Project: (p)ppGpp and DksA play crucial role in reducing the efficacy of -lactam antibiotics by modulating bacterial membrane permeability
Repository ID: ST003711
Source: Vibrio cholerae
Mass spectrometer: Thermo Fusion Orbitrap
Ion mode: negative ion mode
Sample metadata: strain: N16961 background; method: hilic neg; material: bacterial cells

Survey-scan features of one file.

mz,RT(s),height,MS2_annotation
508.965,444,7.6e4,
634.994,444,6.7e4,
524.996,444,6.5e4,
140.999,444,6.0e4,
687.008,444,5.8e4,
709.979,444,5.8e4,
649.989,444,5.5e4,
754.975,444,5.4e4,
661.970,444,5.4e4,
442.993,446,1.1e5,
306.982,446,6.2e4,
278.987,448,9.6e4,
426.961,448,5.6e4,
262.955,451,7.0e4,
125.043,459,5.7e4,
155.002,471,8.5e4,
89.024,474,5.6e4,
133.014,480,8.1e4,C4H5O5-
96.970,482,1.9e5,H2O4P-
101.024,483,5.0e4,C4H5O3-
98.967,485,4.9e4,
133.014,494,6.8e4,C4H5O5-
89.024,496,5.7e4,
116.972,501,7.2e4,
133.014,510,6.6e4,C4H5O5-
145.098,513,7.9e4,
89.024,519,5.9e4,
98.967,521,5.1e4,
108.902,535,5.6e4,
89.024,558,5.6e4,
108.902,560,6.1e4,
116.972,570,6.0e4,
89.024,591,5.6e4,
108.902,595,5.8e4,
101.024,602,5.1e4,C4H5O3-
108.902,645,6.2e4,
121.029,687,6.5e4,
89.024,689,6.4e4,
116.972,716,5.3e4,
108.902,723,5.9e4,
